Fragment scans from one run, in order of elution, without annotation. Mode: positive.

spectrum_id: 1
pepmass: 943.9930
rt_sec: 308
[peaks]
{253.051, 18}  {283.127, 10}
{302.161, 23}  {355.123, 12}
{400.261, 11}  {401.055, 15}
{409.007, 14}  {421.341, 11}
{447.221, 14}  {476.993, 10}
{477.203, 12}  {485.227, 10}
{493.010, 11}  {494.032, 14}
{495.220, 12}  {503.230, 13}
{547.002, 14}  {566.933, 11}
{600.301, 12}  {617.051, 10}
{621.037, 15}  {631.044, 15}
{742.950, 11}  {743.345, 10}
{759.000, 10}  {783.139, 10}
{795.041, 12}  {844.352, 9}
{878.988, 10}  {902.347, 10}
{907.429, 10}  {911.015, 9}
{926.554, 18}  {941.585, 10}
{942.017, 18}  {943.996, 100}

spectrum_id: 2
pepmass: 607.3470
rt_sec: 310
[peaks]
{173.098, 9}  {173.123, 4}
{189.093, 5}  {191.115, 4}
{193.139, 3}  {197.121, 3}
{209.117, 100}  {210.120, 22}
{213.145, 3}  {221.115, 3}
{231.161, 4}  {262.090, 3}
{307.186, 3}  {325.202, 10}
{326.959, 3}  {341.171, 3}
{361.023, 2}  {365.029, 3}
{369.019, 3}  {373.072, 2}
{380.998, 3}  {391.018, 3}
{392.273, 3}  {393.122, 3}
{395.009, 3}  {409.043, 2}
{413.050, 3}  {430.301, 3}
{464.051, 3}  {471.250, 4}
{480.974, 3}  {482.985, 4}
{485.141, 3}  {531.101, 3}
{558.976, 4}  {563.028, 2}

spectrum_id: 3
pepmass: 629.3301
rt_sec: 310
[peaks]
{191.030, 2}  {238.220, 4}
{240.136, 2}  {257.138, 2}
{308.141, 3}  {327.160, 6}
{327.258, 2}  {341.097, 2}
{342.077, 3}  {350.168, 3}
{371.238, 2}  {377.020, 3}
{378.042, 2}  {384.064, 2}
{391.099, 4}  {394.891, 3}
{415.066, 2}  {415.268, 4}
{433.026, 4}  {437.077, 2}
{448.090, 3}  {448.212, 3}
{451.228, 3}  {473.017, 2}
{481.230, 3}  {494.010, 2}
{498.998, 2}  {519.041, 3}
{522.987, 3}  {536.960, 2}
{544.985, 2}  {566.984, 2}
{613.166, 3}  {627.263, 2}
{627.371, 8}  {629.332, 100}

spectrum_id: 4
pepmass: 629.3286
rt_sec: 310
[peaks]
{173.094, 1}  {177.011, 1}
{210.122, 2}  {223.137, 2}
{229.144, 1}  {231.155, 2}
{260.159, 2}  {263.016, 1}
{283.094, 2}  {287.107, 1}
{325.210, 1}  {326.983, 1}
{341.176, 2}  {343.012, 1}
{355.197, 2}  {355.244, 1}
{370.028, 1}  {418.166, 2}
{425.021, 1}  {428.985, 1}
{431.994, 1}  {436.530, 2}
{437.197, 1}  {448.044, 2}
{465.990, 1}  {475.805, 1}
{479.047, 1}  {493.059, 1}
{519.038, 1}  {533.056, 1}
{545.024, 1}  {547.006, 1}
{579.345, 2}  {626.327, 1}
{627.370, 11}  {629.328, 100}

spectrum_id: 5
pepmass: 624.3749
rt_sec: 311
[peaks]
{185.944, 5}  {209.116, 100}
{210.120, 23}  {217.079, 3}
{231.159, 10}  {274.121, 3}
{286.067, 4}  {305.172, 4}
{307.193, 5}  {309.203, 4}
{316.155, 3}  {323.146, 3}
{325.202, 10}  {341.174, 4}
{341.999, 4}  {349.007, 4}
{352.704, 4}  {355.227, 3}
{389.239, 4}  {400.033, 5}
{405.182, 5}  {407.007, 4}
{429.021, 5}  {435.986, 3}
{439.334, 4}  {475.270, 5}
{475.997, 5}  {478.984, 3}
{535.080, 3}  {540.993, 4}
{541.043, 4}  {542.115, 4}
{560.995, 4}  {577.018, 4}
{589.379, 4}  {622.030, 36}

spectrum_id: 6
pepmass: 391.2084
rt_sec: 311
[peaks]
{174.138, 10}  {223.093, 7}
{236.047, 12}  {241.975, 10}
{245.111, 8}  {264.126, 14}
{272.173, 16}  {275.101, 15}
{282.134, 18}  {289.979, 10}
{313.272, 13}  {331.047, 8}
{342.233, 5}  {352.970, 7}
{353.021, 6}  {354.018, 12}
{355.705, 8}  {370.324, 9}
{373.192, 7}  {389.027, 9}
{389.241, 10}  {391.209, 100}

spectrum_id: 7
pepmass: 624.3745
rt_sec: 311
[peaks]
{177.109, 5}  {191.111, 6}
{207.068, 5}  {208.035, 6}
{209.115, 100}  {210.115, 5}
{225.077, 6}  {251.113, 5}
{265.155, 5}  {277.173, 9}
{294.229, 6}  {319.149, 5}
{325.194, 8}  {327.160, 7}
{338.123, 5}  {349.000, 6}
{356.253, 6}  {369.063, 7}
{377.007, 5}  {377.065, 5}
{407.185, 7}  {425.062, 5}
{435.007, 7}  {458.987, 6}
{459.286, 5}  {459.978, 5}
{477.992, 6}  {488.050, 5}
{522.940, 5}  {540.011, 14}
{551.176, 7}  {558.027, 5}
{559.031, 8}  {586.975, 7}
{589.331, 12}  {622.033, 76}

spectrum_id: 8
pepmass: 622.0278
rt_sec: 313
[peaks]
{191.106, 8}  {207.030, 5}
{209.119, 42}  {215.104, 6}
{219.025, 4}  {222.146, 5}
{225.064, 5}  {311.961, 5}
{323.191, 4}  {325.209, 7}
{340.180, 5}  {341.174, 7}
{342.014, 4}  {355.251, 6}
{378.028, 4}  {385.248, 5}
{397.030, 5}  {401.216, 4}
{415.160, 6}  {421.257, 5}
{431.017, 5}  {439.030, 5}
{483.056, 4}  {501.034, 4}
{508.143, 5}  {509.498, 5}
{521.027, 7}  {522.079, 5}
{536.524, 7}  {539.998, 25}
{547.037, 6}  {566.289, 5}
{586.994, 6}  {589.339, 6}
{590.331, 4}  {622.030, 100}

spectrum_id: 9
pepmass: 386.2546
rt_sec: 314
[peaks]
{162.097, 14}  {165.094, 10}
{177.125, 100}  {178.131, 20}
{179.136, 5}  {207.105, 81}
{208.106, 26}  {214.121, 9}
{230.110, 11}  {237.064, 9}
{245.067, 8}  {246.107, 8}
{253.003, 10}  {254.977, 7}
{261.141, 7}  {263.162, 28}
{284.168, 7}  {293.101, 10}
{296.163, 7}  {297.142, 13}
{304.154, 8}  {311.276, 7}
{313.131, 9}  {317.136, 11}
{326.215, 6}  {338.031, 10}
{383.300, 13}

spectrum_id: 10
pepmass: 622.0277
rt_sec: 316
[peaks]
{171.102, 6}  {195.111, 6}
{209.116, 11}  {219.127, 5}
{229.927, 6}  {248.921, 5}
{252.950, 6}  {272.146, 6}
{280.989, 5}  {303.029, 5}
{303.228, 5}  {329.954, 7}
{335.185, 6}  {337.252, 5}
{339.228, 7}  {347.179, 6}
{368.982, 5}  {373.224, 6}
{393.975, 5}  {437.239, 8}
{445.045, 5}  {453.197, 6}
{475.981, 7}  {476.016, 6}
{477.985, 6}  {504.999, 5}
{507.252, 7}  {517.029, 5}
{536.991, 6}  {540.013, 12}
{549.056, 6}  {574.991, 5}
{587.815, 5}  {605.125, 6}
{619.353, 5}  {622.030, 100}

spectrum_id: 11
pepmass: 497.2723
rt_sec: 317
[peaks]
{224.174, 6}  {237.932, 6}
{238.143, 5}  {277.031, 5}
{279.156, 6}  {280.160, 6}
{285.117, 8}  {289.039, 6}
{295.190, 5}  {297.260, 6}
{299.081, 6}  {323.237, 4}
{333.161, 3}  {343.074, 5}
{363.210, 5}  {367.002, 8}
{372.070, 5}  {375.131, 2}
{377.240, 9}  {378.238, 6}
{386.322, 6}  {395.239, 57}
{410.179, 7}  {413.924, 6}
{417.251, 6}  {421.217, 2}
{441.197, 4}  {464.263, 5}
{465.030, 4}  {481.031, 5}
{486.197, 6}  {491.056, 5}
{495.230, 4}  {495.289, 5}
{495.339, 3}  {497.273, 100}

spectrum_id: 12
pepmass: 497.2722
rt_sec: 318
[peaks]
{175.987, 10}  {182.081, 20}
{194.008, 10}  {235.079, 9}
{256.261, 15}  {274.272, 14}
{279.151, 26}  {281.113, 12}
{283.116, 14}  {284.167, 11}
{302.949, 10}  {315.005, 9}
{319.193, 14}  {325.292, 15}
{337.101, 7}  {339.095, 13}
{350.934, 15}  {367.011, 7}
{373.048, 10}  {377.226, 10}
{378.230, 9}  {390.251, 13}
{395.239, 100}  {396.241, 32}
{411.934, 10}  {413.031, 22}
{416.052, 8}  {427.058, 13}
{431.066, 14}  {440.217, 13}
{451.255, 16}  {454.039, 7}
{476.372, 9}  {479.257, 9}
{481.047, 15}  {497.271, 75}

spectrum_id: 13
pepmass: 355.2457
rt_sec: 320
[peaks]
{177.056, 4}  {182.122, 7}
{200.023, 6}  {204.112, 6}
{233.194, 7}  {239.097, 4}
{244.058, 4}  {247.112, 7}
{258.114, 5}  {261.100, 9}
{265.174, 10}  {275.113, 5}
{290.093, 6}  {292.303, 7}
{297.158, 8}  {303.134, 6}
{315.002, 5}  {333.249, 7}
{337.124, 5}  {355.245, 100}

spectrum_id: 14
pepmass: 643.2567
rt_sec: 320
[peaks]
{213.073, 11}  {218.094, 9}
{229.068, 7}  {257.008, 7}
{261.146, 6}  {263.052, 7}
{272.100, 6}  {277.124, 9}
{281.102, 19}  {282.099, 7}
{299.112, 10}  {309.196, 16}
{310.207, 7}  {341.018, 6}
{349.197, 13}  {355.242, 44}
{356.255, 9}  {367.137, 39}
{367.206, 7}  {368.133, 7}
{370.150, 8}  {385.149, 37}
{391.051, 8}  {453.167, 30}
{454.176, 13}  {539.216, 15}
{541.210, 9}  {557.007, 12}
{557.230, 12}  {581.070, 6}
{597.042, 7}  {607.036, 6}
{620.365, 6}  {640.328, 7}
{641.374, 9}  {643.257, 100}

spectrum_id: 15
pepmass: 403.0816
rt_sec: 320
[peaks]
{173.118, 17}  {184.038, 10}
{185.041, 15}  {190.103, 12}
{199.021, 15}  {200.022, 13}
{228.097, 12}  {228.140, 11}
{229.090, 12}  {241.231, 12}
{247.050, 12}  {255.080, 17}
{261.070, 31}  {262.077, 29}
{266.083, 15}  {275.053, 11}
{278.070, 47}  {279.147, 15}
{293.060, 34}  {294.070, 37}
{307.042, 10}  {309.037, 24}
{309.133, 10}  {310.065, 100}
{311.066, 12}  {312.061, 14}
{320.130, 14}  {326.043, 49}
{327.047, 10}  {331.121, 16}
{347.023, 10}  {350.239, 12}
{389.183, 15}  {389.221, 12}
{401.222, 14}  {403.086, 31}

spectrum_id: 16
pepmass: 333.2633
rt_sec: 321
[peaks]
{173.130, 10}  {177.123, 12}
{177.161, 12}  {181.161, 10}
{186.138, 13}  {187.150, 13}
{192.193, 14}  {193.165, 9}
{195.140, 9}  {195.175, 22}
{201.042, 9}  {201.158, 11}
{203.180, 9}  {209.153, 37}
{216.184, 9}  {219.214, 8}
{220.227, 8}  {223.166, 8}
{224.174, 7}  {227.092, 10}
{233.195, 9}  {233.229, 13}
{237.180, 20}  {243.215, 22}
{251.240, 27}  {258.108, 9}
{261.107, 10}  {261.220, 59}
{262.221, 17}  {262.257, 8}
{268.986, 9}  {279.230, 100}
{280.234, 14}  {302.194, 7}
{315.214, 14}  {331.203, 8}

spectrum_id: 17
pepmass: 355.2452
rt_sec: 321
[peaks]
{193.088, 2}  {209.079, 3}
{221.047, 3}  {221.089, 3}
{225.085, 6}  {226.091, 4}
{227.005, 3}  {227.105, 3}
{239.088, 3}  {243.082, 4}
{243.180, 3}  {245.101, 5}
{247.099, 5}  {248.882, 4}
{249.093, 3}  {257.107, 6}
{260.840, 2}  {261.100, 6}
{261.219, 3}  {262.103, 6}
{262.222, 3}  {267.148, 4}
{274.104, 2}  {275.113, 8}
{291.011, 2}  {293.130, 5}
{295.184, 4}  {303.159, 2}
{317.177, 2}  {353.206, 5}
{355.244, 100}

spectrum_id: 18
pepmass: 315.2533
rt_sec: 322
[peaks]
{195.105, 18}  {196.145, 22}
{209.147, 25}  {216.119, 15}
{218.190, 64}  {225.042, 15}
{256.263, 100}  {258.115, 17}
{265.097, 22}  {272.222, 24}
{280.232, 24}  {280.264, 16}
{300.287, 28}

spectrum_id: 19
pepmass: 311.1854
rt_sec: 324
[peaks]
{181.122, 5}  {187.076, 3}
{191.103, 13}  {192.105, 2}
{193.093, 4}  {197.048, 2}
{203.069, 3}  {204.108, 2}
{208.205, 2}  {209.118, 100}
{210.122, 13}  {219.103, 1}
{233.189, 2}  {235.093, 3}
{237.112, 11}  {238.116, 6}
{252.121, 1}  {253.906, 1}
{275.200, 3}  {296.260, 1}
{299.141, 2}  {309.188, 2}
{309.304, 1}

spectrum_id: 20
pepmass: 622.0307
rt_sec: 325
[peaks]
{181.957, 5}  {197.083, 8}
{217.026, 9}  {221.153, 6}
{229.133, 7}  {245.044, 5}
{245.063, 6}  {255.015, 5}
{270.134, 5}  {277.171, 5}
{288.246, 7}  {288.933, 5}
{303.033, 5}  {309.211, 8}
{310.206, 5}  {311.014, 5}
{333.174, 13}  {335.221, 7}
{355.059, 4}  {389.222, 5}
{398.997, 6}  {469.122, 7}
{473.046, 6}  {477.986, 19}
{481.065, 4}  {483.201, 5}
{492.056, 5}  {509.304, 7}
{525.133, 7}  {540.000, 11}
{544.985, 5}  {561.050, 9}
{577.052, 8}  {600.045, 8}
{603.293, 5}  {622.031, 100}

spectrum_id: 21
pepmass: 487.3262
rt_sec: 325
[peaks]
{177.108, 30}  {184.100, 34}
{188.115, 21}  {197.147, 29}
{201.124, 18}  {207.066, 24}
{213.146, 47}  {219.038, 24}
{220.984, 27}  {229.138, 26}
{231.045, 19}  {231.156, 100}
{234.161, 26}  {250.028, 30}
{261.181, 27}  {264.026, 23}
{288.161, 17}  {295.163, 20}
{303.142, 24}  {317.019, 22}
{345.234, 30}  {355.238, 17}
{356.245, 20}  {357.135, 21}
{360.059, 20}  {378.211, 22}
{380.962, 24}  {384.938, 29}
{407.046, 30}  {421.309, 20}
{427.043, 21}  {434.219, 17}
{449.043, 20}  {469.292, 19}
{484.347, 22}  {487.326, 18}

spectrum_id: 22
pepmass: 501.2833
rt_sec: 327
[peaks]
{173.097, 5}  {185.023, 10}
{201.012, 11}  {203.119, 10}
{208.114, 8}  {209.117, 100}
{210.119, 22}  {210.180, 5}
{217.081, 7}  {227.016, 11}
{231.168, 20}  {232.988, 10}
{239.160, 4}  {241.005, 8}
{251.023, 7}  {259.040, 7}
{265.040, 7}  {297.072, 9}
{306.121, 6}  {311.199, 8}
{313.267, 6}  {325.070, 7}
{331.192, 7}  {333.180, 8}
{342.127, 8}  {363.219, 5}
{376.972, 7}  {387.202, 6}
{394.993, 7}  {399.159, 8}
{416.140, 5}  {419.154, 7}
{439.036, 8}  {439.307, 9}
{444.309, 7}  {454.925, 4}

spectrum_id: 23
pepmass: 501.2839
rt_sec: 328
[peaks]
{189.131, 9}  {191.107, 7}
{209.116, 100}  {210.121, 15}
{216.144, 8}  {220.140, 8}
{220.206, 8}  {227.126, 8}
{229.920, 8}  {234.237, 13}
{237.187, 10}  {241.062, 11}
{245.138, 6}  {252.193, 7}
{271.161, 7}  {311.093, 9}
{319.018, 7}  {323.247, 11}
{327.212, 5}  {331.065, 7}
{351.264, 6}  {367.032, 8}
{367.430, 8}  {385.277, 6}
{396.232, 6}  {397.117, 13}
{403.024, 4}  {415.060, 6}
{421.233, 10}  {439.051, 6}
{455.083, 5}  {461.034, 5}
{472.091, 5}  {481.022, 7}
{483.267, 6}  {499.273, 6}

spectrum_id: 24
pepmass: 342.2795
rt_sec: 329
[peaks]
{187.130, 10}  {203.111, 13}
{207.099, 11}  {220.174, 8}
{229.186, 15}  {235.107, 13}
{238.257, 13}  {244.206, 88}
{248.077, 5}  {249.185, 9}
{260.162, 13}  {326.015, 12}
{340.219, 12}  {342.276, 100}

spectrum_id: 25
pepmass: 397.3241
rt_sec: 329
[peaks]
{166.938, 3}  {188.979, 5}
{223.063, 5}  {223.111, 5}
{242.117, 5}  {243.102, 5}
{247.011, 6}  {264.989, 6}
{287.044, 11}  {310.144, 9}
{329.022, 6}  {330.962, 8}
{337.006, 5}  {339.147, 5}
{341.019, 8}  {360.129, 4}
{369.248, 5}  {370.099, 5}
{371.044, 5}  {377.140, 6}
{377.301, 9}  {379.313, 100}
{380.312, 15}  {381.318, 10}
{395.132, 4}  {397.321, 39}

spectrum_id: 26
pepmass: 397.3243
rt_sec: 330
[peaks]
{181.079, 7}  {191.138, 6}
{195.099, 9}  {225.099, 7}
{237.100, 7}  {247.006, 5}
{269.104, 5}  {296.031, 10}
{308.223, 10}  {313.102, 5}
{322.337, 8}  {359.203, 6}
{367.092, 8}  {377.121, 5}
{379.311, 100}  {380.316, 24}
{381.308, 11}  {382.299, 6}
{397.320, 31}

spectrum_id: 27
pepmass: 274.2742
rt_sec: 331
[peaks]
{197.017, 10}  {200.154, 12}
{233.115, 11}  {243.006, 11}
{254.246, 33}  {255.245, 8}
{256.263, 32}  {257.126, 14}
{259.152, 14}  {274.277, 100}

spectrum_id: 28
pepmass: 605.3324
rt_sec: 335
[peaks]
{173.096, 21}  {175.115, 11}
{180.161, 9}  {189.121, 13}
{191.120, 8}  {195.016, 14}
{209.115, 100}  {210.122, 20}
{248.037, 10}  {259.213, 10}
{280.190, 14}  {285.137, 10}
{285.164, 9}  {291.188, 11}
{297.139, 8}  {301.102, 9}
{309.035, 8}  {312.147, 9}
{321.203, 11}  {323.135, 8}
{329.285, 11}  {331.221, 10}
{333.034, 10}  {344.182, 10}
{381.025, 9}  {391.158, 11}
{394.997, 8}  {409.050, 15}
{425.015, 8}  {447.044, 13}
{468.121, 9}  {510.999, 8}
{525.014, 8}  {546.057, 9}
{559.041, 11}  {583.040, 10}

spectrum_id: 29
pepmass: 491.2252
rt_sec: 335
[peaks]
{173.099, 8}  {200.042, 7}
{201.014, 7}  {209.115, 4}
{211.080, 8}  {211.125, 10}
{224.163, 11}  {309.204, 6}
{311.003, 9}  {330.165, 7}
{335.021, 5}  {340.291, 7}
{360.084, 5}  {364.037, 3}
{365.110, 5}  {374.116, 5}
{374.196, 14}  {389.071, 6}
{391.212, 14}  {396.049, 6}
{406.278, 7}  {425.267, 6}
{453.288, 9}  {473.013, 5}
{475.298, 5}  {491.220, 100}

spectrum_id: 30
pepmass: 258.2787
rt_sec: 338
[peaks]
{197.131, 17}  {203.143, 17}
{214.063, 8}  {229.126, 13}
{238.254, 13}  {240.267, 15}
{243.163, 15}  {244.115, 10}
{252.030, 19}  {258.275, 100}

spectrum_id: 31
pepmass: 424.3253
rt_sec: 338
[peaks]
{205.105, 34}  {206.051, 47}
{210.190, 61}  {213.024, 26}
{225.913, 40}  {226.286, 48}
{227.247, 46}  {233.188, 56}
{250.180, 54}  {252.980, 58}
{253.111, 42}  {286.188, 91}
{291.058, 56}  {299.159, 29}
{339.231, 100}  {346.204, 54}
{352.184, 43}  {357.179, 56}
{363.089, 37}  {365.020, 40}
{365.061, 31}  {372.224, 42}
{373.288, 62}  {391.257, 41}

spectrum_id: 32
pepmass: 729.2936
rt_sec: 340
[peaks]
{197.076, 11}  {235.086, 9}
{278.030, 8}  {281.099, 12}
{299.111, 8}  {300.111, 9}
{311.067, 11}  {351.013, 8}
{355.266, 10}  {373.093, 9}
{385.148, 11}  {391.199, 7}
{453.168, 27}  {454.175, 10}
{471.184, 11}  {472.188, 10}
{479.909, 7}  {488.081, 8}
{517.049, 8}  {539.213, 10}
{557.217, 9}  {559.045, 8}
{563.089, 9}  {595.043, 8}
{599.171, 11}  {625.247, 28}
{626.240, 12}  {636.080, 8}
{637.018, 9}  {643.265, 9}
{644.266, 9}  {663.088, 11}
{677.040, 8}  {685.054, 10}
{714.025, 8}  {729.289, 100}

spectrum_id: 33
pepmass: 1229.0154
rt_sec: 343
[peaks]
{313.242, 9}  {363.188, 9}
{386.182, 11}  {447.016, 13}
{455.261, 13}  {495.746, 10}
{507.345, 9}  {541.092, 9}
{558.277, 8}  {580.190, 12}
{589.024, 9}  {590.299, 13}
{607.071, 9}  {625.246, 14}
{650.389, 13}  {663.027, 10}
{683.385, 12}  {709.058, 8}
{765.018, 9}  {785.065, 9}
{837.050, 11}  {846.966, 10}
{866.955, 9}  {869.503, 7}
{896.997, 7}  {901.120, 12}
{930.054, 12}  {960.088, 9}
{984.042, 9}  {1065.012, 8}
{1097.033, 12}  {1210.237, 8}
{1211.226, 10}  {1212.163, 12}
{1227.051, 11}  {1229.010, 100}

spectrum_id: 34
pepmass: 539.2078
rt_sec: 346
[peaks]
{195.063, 31}  {209.051, 16}
{231.007, 15}  {257.031, 15}
{267.095, 11}  {273.005, 13}
{281.096, 100}  {287.002, 9}
{297.002, 13}  {335.140, 12}
{345.034, 9}  {363.021, 14}
{367.143, 63}  {367.273, 17}
{368.139, 19}  {368.164, 11}
{379.135, 15}  {387.188, 11}
{391.030, 13}  {395.155, 12}
{404.143, 11}  {405.078, 17}
{410.197, 11}  {415.047, 14}
{427.023, 11}  {433.473, 10}
{441.178, 12}  {453.174, 15}
{462.141, 9}  {463.008, 10}
{473.027, 9}  {478.312, 10}
{499.122, 10}  {537.055, 14}
{537.330, 10}  {539.206, 17}

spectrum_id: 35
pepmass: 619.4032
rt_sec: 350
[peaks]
{190.118, 12}  {216.125, 10}
{268.023, 8}  {271.027, 9}
{283.010, 11}  {293.204, 18}
{299.018, 9}  {307.148, 8}
{339.278, 11}  {340.217, 10}
{342.204, 9}  {390.210, 10}
{391.206, 15}  {393.224, 13}
{399.203, 9}  {410.171, 9}
{412.233, 12}  {415.249, 9}
{477.992, 10}  {478.992, 9}
{481.115, 10}  {485.357, 10}
{511.073, 10}  {527.291, 11}
{540.004, 24}  {541.073, 8}
{542.991, 11}  {554.988, 9}
{558.017, 13}  {561.025, 8}
{575.028, 10}  {579.057, 10}
{580.043, 8}  {581.112, 12}
{617.368, 8}  {619.405, 100}

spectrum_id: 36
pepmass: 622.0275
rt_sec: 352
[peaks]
{185.975, 8}  {221.155, 6}
{227.130, 15}  {249.071, 7}
{262.997, 6}  {271.030, 5}
{279.987, 5}  {289.156, 6}
{297.210, 6}  {307.190, 6}
{316.185, 6}  {317.052, 5}
{335.049, 5}  {337.238, 9}
{339.236, 5}  {375.944, 5}
{379.210, 11}  {393.001, 5}
{415.234, 6}  {416.227, 5}
{425.034, 8}  {437.216, 19}
{439.240, 6}  {477.992, 6}
{478.997, 5}  {540.004, 14}
{546.977, 5}  {550.338, 5}
{575.036, 5}  {601.045, 5}
{607.333, 5}  {618.873, 8}
{619.318, 6}  {619.405, 20}
{620.406, 9}  {622.031, 100}

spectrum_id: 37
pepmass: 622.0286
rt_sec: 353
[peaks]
{227.126, 8}  {235.020, 6}
{262.147, 10}  {271.185, 7}
{307.108, 6}  {325.229, 13}
{335.175, 7}  {337.123, 11}
{337.234, 20}  {351.264, 7}
{374.992, 10}  {393.166, 10}
{415.990, 7}  {427.020, 7}
{437.190, 6}  {449.006, 6}
{473.064, 9}  {477.990, 7}
{482.980, 6}  {487.062, 7}
{491.018, 7}  {505.242, 8}
{522.956, 7}  {535.042, 6}
{536.018, 8}  {540.002, 22}
{559.022, 7}  {563.025, 6}
{594.109, 7}  {603.131, 9}
{606.297, 9}  {611.083, 6}
{613.064, 6}  {619.396, 43}
{620.420, 25}  {622.031, 100}

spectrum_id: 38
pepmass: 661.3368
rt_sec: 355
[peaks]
{173.095, 8}  {191.075, 6}
{205.025, 6}  {207.098, 5}
{209.119, 100}  {210.122, 17}
{215.052, 5}  {260.003, 7}
{281.094, 5}  {293.048, 8}
{325.176, 44}  {327.199, 6}
{328.188, 5}  {341.033, 9}
{366.040, 7}  {375.188, 10}
{381.044, 6}  {404.478, 5}
{405.162, 6}  {431.089, 5}
{475.032, 5}  {480.365, 6}
{493.261, 52}  {494.254, 25}
{494.325, 5}  {513.043, 7}
{525.124, 5}  {541.043, 5}
{575.014, 5}  {580.986, 5}
{593.022, 6}  {601.420, 5}
{613.051, 5}  {619.013, 5}
{620.292, 5}  {623.298, 5}

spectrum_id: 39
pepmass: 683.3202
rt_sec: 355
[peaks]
{175.151, 8}  {242.141, 12}
{251.009, 14}  {257.143, 11}
{264.114, 8}  {264.145, 13}
{309.204, 8}  {324.199, 10}
{325.260, 10}  {329.169, 16}
{365.207, 9}  {369.231, 8}
{391.274, 10}  {415.355, 14}
{422.315, 9}  {457.024, 13}
{459.056, 11}  {503.022, 8}
{507.062, 12}  {513.020, 8}
{550.022, 11}  {573.995, 8}
{582.976, 8}  {617.376, 8}
{624.987, 9}  {625.022, 9}
{626.035, 8}  {629.983, 10}
{651.059, 16}  {663.309, 8}
{667.090, 9}  {669.393, 9}
{679.454, 15}  {680.462, 44}
{681.445, 12}  {683.319, 100}

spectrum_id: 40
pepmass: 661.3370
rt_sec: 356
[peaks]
{173.098, 9}  {189.090, 12}
{192.109, 7}  {209.119, 100}
{210.142, 15}  {221.116, 11}
{286.063, 7}  {306.075, 8}
{325.184, 41}  {326.177, 14}
{327.192, 8}  {341.245, 9}
{349.107, 8}  {356.062, 8}
{366.978, 8}  {384.186, 10}
{387.269, 7}  {397.149, 7}
{445.031, 8}  {467.048, 11}
{476.240, 8}  {493.256, 72}
{494.262, 36}  {506.110, 8}
{515.054, 8}  {537.046, 11}
{539.136, 8}  {549.298, 7}
{578.994, 12}  {587.028, 10}
{593.042, 7}  {595.147, 7}
{599.004, 8}  {617.025, 7}
{617.895, 8}  {625.996, 10}

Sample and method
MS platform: maXis
Method: C18 reversed phase, ESI, maXis Q-TOF
Run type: blank
Study: NSF T septentrionalis Fungus Gardens Extracts 01
